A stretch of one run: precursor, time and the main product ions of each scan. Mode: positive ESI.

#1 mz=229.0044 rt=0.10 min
115.982 (5), 141.959 (6), 151.039 (5), 157.992 (5), 158.988 (100), 168.972 (8), 182.999 (8), 184.965 (8), 186.983 (19), 201.010 (53)

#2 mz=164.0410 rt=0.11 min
84.960 (99), 98.986 (14), 100.076 (12), 102.970 (28), 116.997 (33), 120.981 (15), 135.008 (50), 139.982 (27), 141.025 (100), 164.041 (40)

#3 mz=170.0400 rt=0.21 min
101.019 (7), 119.030 (63), 120.031 (3), 128.019 (6), 129.014 (6), 137.041 (39), 146.030 (3), 147.025 (100), 148.026 (5), 165.036 (28)

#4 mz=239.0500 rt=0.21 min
118.046 (6), 136.996 (16), 143.041 (8), 155.007 (20), 161.052 (100), 162.053 (7), 177.967 (6), 179.018 (46), 179.062 (56), 197.028 (59)

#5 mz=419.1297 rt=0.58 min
61.040 (62), 110.071 (3), 114.066 (21), 137.060 (15), 156.077 (8), 165.055 (100), 166.058 (5), 182.081 (5), 183.065 (49), 243.007 (4)

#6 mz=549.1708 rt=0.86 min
114.066 (1), 118.065 (1), 132.081 (1), 144.081 (3), 146.060 (20), 159.092 (3), 188.071 (100), 189.074 (5), 205.097 (25), 206.100 (1)

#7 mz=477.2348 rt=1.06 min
61.040 (3), 84.081 (3), 127.039 (12), 134.060 (100), 134.096 (3), 161.108 (3), 181.086 (14), 204.069 (3), 435.220 (3), 477.234 (57)

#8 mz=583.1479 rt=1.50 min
208.006 (13), 232.042 (19), 234.021 (100), 273.031 (16), 274.039 (39), 275.047 (57), 293.058 (69), 307.037 (54), 319.037 (30), 361.084 (11)

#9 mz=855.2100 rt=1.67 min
206.048 (10), 259.075 (100), 260.057 (3), 260.081 (4), 277.086 (78), 287.100 (10), 321.076 (17), 467.150 (4), 511.139 (12), 591.092 (23)

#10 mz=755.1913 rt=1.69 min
192.033 (6), 206.049 (10), 259.075 (100), 260.057 (7), 277.085 (70), 321.075 (11), 344.128 (13), 479.197 (5), 491.080 (5), 567.176 (13)

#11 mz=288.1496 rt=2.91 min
130.065 (2), 188.070 (2), 189.091 (2), 207.102 (2), 215.125 (100), 216.129 (18), 235.096 (2), 253.107 (6), 271.118 (2), 288.149 (79)

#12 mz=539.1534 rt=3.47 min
189.043 (6), 201.043 (9), 303.089 (11), 321.100 (100), 322.104 (5), 339.111 (37), 363.114 (7), 479.122 (93), 480.122 (7), 497.128 (8)

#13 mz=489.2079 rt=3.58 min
61.040 (11), 85.028 (5), 137.060 (100), 161.060 (10), 203.070 (4), 217.122 (7), 235.133 (34), 253.143 (32), 295.205 (5), 313.214 (7)

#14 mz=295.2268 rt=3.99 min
67.055 (70), 81.070 (96), 93.070 (91), 95.086 (89), 107.086 (90), 121.101 (67), 180.102 (70), 235.133 (100), 259.133 (100), 277.215 (79)

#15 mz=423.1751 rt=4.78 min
125.021 (4), 143.032 (16), 146.982 (31), 203.044 (4), 204.988 (8), 221.056 (3), 222.997 (32), 323.086 (41), 375.853 (3), 423.176 (100)

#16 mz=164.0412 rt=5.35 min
56.965 (13), 84.960 (20), 100.025 (6), 100.076 (20), 105.033 (16), 116.997 (5), 135.008 (7), 140.030 (7), 141.025 (100), 164.041 (47)

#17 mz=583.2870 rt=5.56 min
61.040 (6), 78.027 (4), 87.993 (5), 100.138 (4), 205.122 (34), 206.126 (5), 219.139 (48), 231.136 (6), 301.215 (100), 302.221 (5)

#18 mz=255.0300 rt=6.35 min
83.022 (19), 98.986 (20), 116.997 (31), 135.008 (20), 152.974 (67), 159.019 (41), 170.984 (41), 177.030 (100), 194.995 (39), 213.006 (17)

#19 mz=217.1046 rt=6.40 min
74.931 (8), 98.987 (27), 116.997 (34), 135.008 (41), 135.927 (14), 151.940 (15), 152.974 (59), 153.937 (42), 170.984 (61), 217.105 (100)

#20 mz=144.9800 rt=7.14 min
62.929 (17), 81.014 (2), 84.960 (5), 86.060 (3), 98.060 (4), 98.096 (17), 100.076 (3), 103.956 (9), 121.966 (100), 144.982 (6)

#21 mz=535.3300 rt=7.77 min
57.070 (8), 162.795 (5), 173.862 (6), 251.046 (52), 285.093 (6), 307.109 (65), 363.172 (100), 364.175 (6), 419.235 (42), 462.057 (7)

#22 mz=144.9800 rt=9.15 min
62.929 (17), 98.096 (2), 103.956 (12), 121.966 (100), 144.982 (5)

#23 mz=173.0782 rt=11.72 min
59.061 (3), 71.061 (2), 85.076 (1), 86.096 (1), 100.112 (1), 101.115 (1), 113.071 (1), 130.061 (3), 131.081 (1), 173.079 (100)

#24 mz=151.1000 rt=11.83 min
78.999 (7), 87.004 (9), 88.004 (100), 97.010 (53), 111.020 (28), 113.964 (3), 115.964 (22), 133.975 (14), 138.980 (10), 151.098 (4)

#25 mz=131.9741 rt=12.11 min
68.008 (28), 72.937 (25), 77.013 (78), 87.004 (23), 88.004 (100), 89.002 (45), 97.009 (42), 98.007 (20), 113.964 (25), 115.964 (24)

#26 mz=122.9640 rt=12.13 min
56.965 (31), 61.040 (5), 62.037 (1), 62.043 (2), 62.929 (1), 70.013 (14), 79.018 (100), 88.023 (57), 97.028 (2), 100.020 (1)

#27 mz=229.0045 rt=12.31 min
83.022 (12), 141.959 (9), 158.988 (100), 163.940 (21), 168.972 (11), 181.951 (11), 186.982 (18), 188.000 (17), 201.010 (68), 206.010 (12)

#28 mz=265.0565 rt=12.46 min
84.960 (18), 116.997 (8), 135.007 (6), 144.992 (34), 163.003 (100), 177.967 (27), 181.013 (14), 195.977 (10), 205.024 (15), 210.005 (13)

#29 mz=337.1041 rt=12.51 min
160.964 (15), 178.974 (18), 224.902 (70), 249.896 (23), 252.897 (33), 266.922 (22), 267.907 (26), 295.901 (25), 309.929 (19), 337.104 (100)

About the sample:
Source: Homo sapiens
Mass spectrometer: Q Exactive
Preparation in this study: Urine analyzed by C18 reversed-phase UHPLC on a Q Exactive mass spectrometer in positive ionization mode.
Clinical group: healthy
Method: C18 RP-UHPLC positive mode, Q Exactive
Material: urine
Project: SEED Grants - - Urine
MassIVE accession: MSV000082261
